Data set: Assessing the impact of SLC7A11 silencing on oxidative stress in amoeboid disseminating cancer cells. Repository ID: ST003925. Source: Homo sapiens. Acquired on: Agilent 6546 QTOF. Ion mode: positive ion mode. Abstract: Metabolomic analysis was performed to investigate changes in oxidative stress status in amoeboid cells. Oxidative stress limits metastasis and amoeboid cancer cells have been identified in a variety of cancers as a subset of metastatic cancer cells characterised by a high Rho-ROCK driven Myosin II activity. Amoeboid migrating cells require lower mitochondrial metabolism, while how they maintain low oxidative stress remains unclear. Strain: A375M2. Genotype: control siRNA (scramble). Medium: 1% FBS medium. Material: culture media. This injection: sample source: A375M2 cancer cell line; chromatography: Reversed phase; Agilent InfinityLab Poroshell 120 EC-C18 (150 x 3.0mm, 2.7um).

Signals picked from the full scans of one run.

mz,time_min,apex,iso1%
288.970,5.07,8.7e3,-
401.994,5.07,8.0e3,-
332.040,5.07,7.6e3,-
615.915,5.07,6.9e3,-
266.032,5.07,6.5e3,-
106.064,5.07,6.4e3,-
290.960,5.07,6.2e3,-
493.955,5.07,5.4e3,-
317.993,5.09,8.8e3,-
352.159,5.12,5.7e3,-
218.938,5.14,1.5e4,-
122.059,5.14,1.1e4,-
609.899,5.16,6.5e3,-
204.122,5.17,3.7e4,16
130.085,5.21,3.0e4,8
258.107,5.21,1.2e4,-
254.148,5.21,9.0e3,-
112.075,5.21,5.6e3,-
181.096,5.22,2.9e4,-
294.140,5.22,2.7e4,-
147.112,5.22,9.1e3,-
199.070,5.22,8.9e3,-
662.030,5.22,6.6e3,-
227.138,5.24,6.2e3,-
486.068,5.26,1.1e4,25
105.000,5.26,5.6e3,-
102.054,5.27,2.6e4,-
363.967,5.31,1.2e4,-
372.869,5.36,9.1e3,-
280.088,5.37,1.1e4,18
140.949,5.37,9.7e3,-
154.964,5.37,6.9e3,-
200.928,5.37,6.4e3,-
239.965,5.37,5.9e3,-
626.767,5.37,5.7e3,-
129.101,5.37,5.4e3,-
314.180,5.39,1.5e4,21
180.929,5.39,1.4e4,19
252.142,5.39,9.1e3,-
126.936,5.39,7.6e3,-
368.874,5.41,1.0e4,-
117.930,5.41,8.3e3,-
414.839,5.41,5.6e3,-
229.153,5.42,1.3e4,16
171.112,5.42,1.0e4,-
116.940,5.44,2.2e4,-
102.925,5.44,2.2e4,-
198.939,5.44,2.1e4,19
330.927,5.44,1.2e4,-
376.892,5.44,9.5e3,-
230.889,5.44,7.2e3,-
169.105,5.44,6.7e3,-
604.788,5.46,7.5e3,-
174.122,5.46,6.3e3,-
252.864,5.46,5.5e3,-
352.907,5.47,8.6e3,-
428.827,5.49,2.4e4,-
158.080,5.49,6.2e3,-
922.003,5.52,1.1e4,21
215.101,5.52,9.5e3,-
218.909,5.52,5.6e3,-
258.880,5.56,7.2e3,-
237.083,5.57,6.8e3,-
394.850,5.66,7.3e3,-
398.873,5.66,6.8e3,-
676.750,5.66,6.0e3,-
224.905,5.67,5.7e3,-
389.974,5.71,1.3e4,-
220.944,5.71,7.1e3,-
616.821,5.71,6.0e3,-
581.903,5.71,5.7e3,-
434.843,5.74,2.0e4,-
330.033,5.74,1.5e4,-
203.051,5.74,1.3e4,-
440.859,5.74,1.1e4,-
367.992,5.76,3.6e4,-
450.809,5.76,9.0e3,-
198.961,5.76,7.2e3,-
587.916,5.76,6.5e3,-
373.997,5.76,6.1e3,-
332.022,5.76,5.5e3,-
412.861,5.77,3.7e4,-
521.973,5.77,8.2e3,-
264.897,5.77,5.9e3,-
176.065,5.79,2.7e4,-
216.053,5.79,1.8e4,-
263.195,5.79,1.6e4,19
170.048,5.81,1.1e4,-
654.768,5.81,9.3e3,-
268.015,5.81,6.8e3,-
543.048,5.81,5.5e3,-
565.935,5.82,1.1e4,21
521.066,5.82,7.4e3,-
559.920,5.82,7.0e3,-
416.258,5.82,6.5e3,-
499.085,5.84,1.9e4,-
352.015,5.84,1.4e4,22
383.959,5.84,1.2e4,-
432.235,5.86,1.6e4,25
632.786,5.86,1.2e4,-
395.991,5.86,6.4e3,-
242.915,5.89,3.0e4,-
285.176,5.89,1.5e4,18
462.842,5.89,6.7e3,-
202.923,5.91,2.3e4,-
477.104,5.91,1.2e4,21
588.823,5.91,1.2e4,-
170.056,5.91,1.1e4,15
456.825,5.92,1.4e4,-
610.804,5.92,1.2e4,-
285.164,5.92,1.0e4,-
323.123,5.92,9.0e3,-
301.142,5.94,2.9e4,-
543.954,5.94,1.2e4,-
200.075,5.96,8.0e3,-
594.838,5.96,6.5e3,-
374.914,5.97,1.1e4,-
298.869,5.97,6.4e3,-
347.014,5.99,8.9e3,-
374.903,6.01,1.1e4,-
328.098,6.01,6.3e3,-
572.856,6.01,5.4e3,-
418.877,6.02,1.4e4,-
245.049,6.02,5.4e3,-
223.067,6.04,2.7e4,11
308.064,6.04,8.4e3,-
648.848,6.04,5.8e3,-
396.895,6.06,2.0e4,-
786.767,6.06,5.4e3,-
414.995,6.07,1.1e4,-
115.074,6.07,1.0e4,-
198.961,6.07,7.8e3,-
113.070,6.09,1.4e4,-
428.924,6.11,2.8e4,10
201.086,6.11,1.5e4,13
230.988,6.11,7.1e3,-
456.922,6.11,6.9e3,-
642.931,6.11,5.8e3,-
362.073,6.12,1.3e4,22
434.940,6.12,1.3e4,-
450.905,6.12,9.6e3,-
444.890,6.12,9.5e3,-
604.886,6.12,8.9e3,-
230.980,6.12,8.3e3,-
444.987,6.12,8.2e3,-
412.959,6.12,7.8e3,-
111.007,6.12,7.8e3,-
412.946,6.12,7.7e3,29
407.040,6.12,7.0e3,-
346.097,6.12,6.3e3,-
258.978,6.12,6.2e3,-
620.948,6.12,5.9e3,-
236.996,6.14,2.7e4,-
423.005,6.14,1.4e4,16
412.952,6.14,8.4e3,-
390.965,6.14,8.3e3,-
226.127,6.16,1.1e4,-
626.867,6.16,7.6e3,-
582.905,6.16,7.6e3,-
124.990,6.16,6.1e3,-
209.124,6.17,1.7e4,-
521.976,6.24,6.3e3,-
288.073,6.26,8.9e3,-
376.905,6.29,5.7e3,-
332.942,6.31,1.7e4,-
487.037,6.31,6.0e3,-
376.901,6.31,5.4e3,-
110.975,6.32,1.7e4,-
374.903,6.32,1.0e4,-
156.980,6.36,1.3e4,-
354.924,6.36,1.1e4,-
370.889,6.36,9.7e3,-
143.117,6.37,5.5e3,-
428.094,6.39,6.0e3,-
129.101,6.41,2.8e4,-
272.158,6.41,2.2e4,-
138.969,6.41,7.8e3,-
170.099,6.41,6.7e3,-
475.052,6.42,9.3e3,-
286.021,6.44,1.6e4,14
215.101,6.44,7.0e3,-
461.984,6.44,5.9e3,-
415.062,6.46,7.3e3,-
563.884,6.46,5.6e3,-
140.001,6.47,3.9e4,7
124.023,6.47,9.4e3,-
299.089,6.47,8.6e3,-
510.946,6.47,7.3e3,-
104.106,6.47,5.9e3,-
359.931,6.47,5.5e3,-
473.000,6.49,3.8e4,16
297.037,6.49,3.7e4,13
519.921,6.49,1.7e4,16
494.981,6.49,1.6e4,18
102.054,6.49,1.2e4,-
410.102,6.49,1.1e4,37
461.092,6.49,9.2e3,-
457.022,6.49,8.9e3,-
686.909,6.49,8.9e3,-
541.899,6.49,8.9e3,-
252.142,6.49,7.3e3,-
269.043,6.49,6.6e3,-
189.050,6.49,6.2e3,-
270.044,6.49,6.0e3,-
170.028,6.49,5.8e3,-
459.010,6.49,5.8e3,-
121.990,6.51,3.4e4,-
167.995,6.51,3.2e4,10
439.111,6.51,2.5e4,23
426.079,6.51,2.4e4,22
174.012,6.51,2.4e4,-
381.905,6.51,2.0e4,-
327.981,6.51,1.8e4,35
365.939,6.51,1.7e4,-
214.001,6.51,1.5e4,-
327.065,6.51,1.2e4,30
343.042,6.51,9.5e3,27
428.131,6.51,8.0e3,-
555.121,6.51,7.9e3,40
557.868,6.51,7.6e3,-
152.018,6.51,6.8e3,-
349.963,6.51,6.7e3,-
106.013,6.51,6.6e3,-
251.032,6.51,6.4e3,-
423.133,6.52,1.1e4,40
237.083,6.52,8.2e3,-
281.060,6.52,7.6e3,-
130.056,6.54,3.2e4,-
198.023,6.54,1.3e4,21
266.079,6.54,9.4e3,-
685.277,6.54,7.0e3,-
249.083,6.56,1.0e4,-
653.019,6.56,6.0e3,-
509.015,6.56,5.7e3,-
249.053,6.57,1.3e4,-
317.089,6.57,9.4e3,-
541.905,6.57,5.7e3,-
214.927,6.62,1.2e4,-
523.979,6.64,1.5e4,-
705.956,6.64,9.7e3,-
124.036,6.66,7.4e3,-
246.933,6.66,6.9e3,-
298.869,6.66,6.1e3,-
296.109,6.69,3.6e4,11
277.078,6.69,3.1e4,19
150.054,6.69,1.8e4,-
276.093,6.69,1.6e4,-
220.068,6.69,8.7e3,-
271.125,6.69,5.8e3,-
661.994,6.71,2.4e4,-
254.112,6.71,1.8e4,-
286.174,6.71,1.5e4,20
699.941,6.71,9.9e3,-
465.205,6.71,7.5e3,-
977.072,6.71,5.9e3,-
757.146,6.72,2.7e4,28
492.046,6.72,1.9e4,17
210.104,6.72,1.6e4,-
470.055,6.72,1.5e4,34
182.043,6.72,1.5e4,-
587.199,6.72,1.5e4,32
683.975,6.72,1.4e4,-
111.055,6.72,1.1e4,-
136.038,6.72,1.1e4,-
795.092,6.72,8.4e3,-
472.045,6.72,8.1e3,-
955.085,6.72,7.7e3,35
933.108,6.72,7.3e3,38
470.068,6.72,6.6e3,-
852.300,6.72,6.6e3,-
244.127,6.72,6.6e3,-
245.148,6.72,5.7e3,-
128.070,6.74,3.9e4,8
581.184,6.74,3.6e4,32
310.072,6.74,3.5e4,15
779.126,6.74,1.2e4,38
603.165,6.74,1.1e4,28
139.086,6.74,9.1e3,-
153.082,6.74,8.7e3,-
763.161,6.74,8.2e3,34
250.102,6.74,7.5e3,-
112.038,6.74,6.4e3,-
229.163,6.74,6.2e3,-
118.085,6.74,6.0e3,-
785.139,6.74,5.6e3,-
609.182,6.74,5.4e3,-
801.107,6.74,5.4e3,-
231.096,6.76,4.0e4,12
123.067,6.76,2.7e4,-
107.072,6.76,1.6e4,-
105.044,6.76,1.4e4,-
108.043,6.76,1.2e4,-
213.085,6.76,1.2e4,16
157.096,6.76,1.1e4,-
137.046,6.76,1.0e4,-
122.059,6.76,9.5e3,-
445.005,6.76,9.5e3,-
495.031,6.76,9.0e3,-
668.009,6.76,8.6e3,-
540.157,6.76,6.5e3,-
241.153,6.77,3.2e4,17
508.013,6.77,2.8e4,-
314.180,6.77,1.9e4,21
120.055,6.77,1.5e4,-
164.081,6.77,1.5e4,16
253.078,6.77,1.5e4,-
108.055,6.77,1.1e4,-
153.039,6.77,9.0e3,-
514.029,6.77,7.8e3,-
138.102,6.77,7.6e3,-
574.219,6.77,6.9e3,-
136.086,6.79,1.7e4,-
139.049,6.79,9.3e3,-
202.179,6.79,7.8e3,-
263.112,6.79,7.0e3,-
207.122,6.79,6.9e3,-
157.079,6.79,6.8e3,-
689.990,6.79,5.6e3,-
304.184,6.79,5.6e3,-
204.133,6.81,3.2e4,-
441.163,6.81,1.4e4,34
529.995,6.81,8.8e3,-
613.155,6.81,7.6e3,-
112.086,6.81,7.2e3,-
284.130,6.81,5.6e3,-
319.078,6.81,5.4e3,-
237.132,6.82,4.0e4,17
325.086,6.82,1.1e4,-
167.080,6.82,1.1e4,-
463.144,6.82,6.2e3,-
450.163,6.82,6.1e3,-
322.146,6.84,3.4e4,-
197.127,6.84,3.0e4,12
216.053,6.84,2.7e4,12
258.143,6.84,2.2e4,-
158.091,6.84,1.8e4,-
599.322,6.84,1.4e4,-
175.117,6.84,1.3e4,-
632.786,6.84,9.5e3,-
174.110,6.84,9.5e3,-
142.085,6.84,9.2e3,-
332.023,6.84,5.6e3,-
224.101,6.84,5.5e3,-
462.841,6.84,5.4e3,-
344.128,6.84,5.4e3,-
254.159,6.84,5.4e3,-
330.033,6.86,1.9e4,24
256.175,6.86,1.6e4,-
200.075,6.86,1.3e4,-
383.958,6.86,1.1e4,-
116.070,6.86,8.2e3,-
213.121,6.86,7.2e3,-
521.973,6.86,6.8e3,-
594.841,6.86,6.6e3,-
169.132,6.86,6.5e3,-
285.164,6.87,2.8e4,26
499.086,6.87,2.7e4,22
176.064,6.87,2.3e4,-
434.842,6.87,1.8e4,-
610.804,6.87,1.2e4,-
389.974,6.87,9.9e3,-
476.198,6.87,8.6e3,-
307.146,6.87,6.7e3,-
646.143,6.87,5.8e3,-
594.835,6.87,5.6e3,-
242.915,6.89,2.3e4,-
170.048,6.89,1.7e4,-
202.923,6.89,1.7e4,-
352.015,6.89,1.3e4,28
454.216,6.89,1.3e4,-
285.175,6.89,1.1e4,-
463.116,6.89,1.0e4,-
456.824,6.89,1.0e4,-
308.063,6.89,9.9e3,-
543.954,6.89,9.7e3,-
153.021,6.89,9.2e3,-
170.056,6.89,7.4e3,-
515.052,6.89,7.2e3,-
521.067,6.89,6.5e3,-
654.768,6.89,6.1e3,-
470.182,6.89,5.9e3,-
361.982,6.89,5.6e3,-
367.992,6.91,3.2e4,12
416.258,6.91,2.7e4,33
239.101,6.91,2.7e4,-
477.104,6.91,2.2e4,15
301.075,6.91,1.5e4,17
295.066,6.91,1.2e4,-
440.859,6.91,1.1e4,-
565.935,6.91,9.3e3,-
438.240,6.91,7.7e3,36
426.152,6.91,7.4e3,-
594.208,6.91,5.6e3,-
559.919,6.91,5.6e3,-
204.133,6.92,2.2e4,-
183.111,6.92,1.2e4,-
316.134,6.92,1.1e4,-
285.103,6.92,7.3e3,-
287.162,6.92,5.5e3,-
112.050,6.94,4.0e4,-
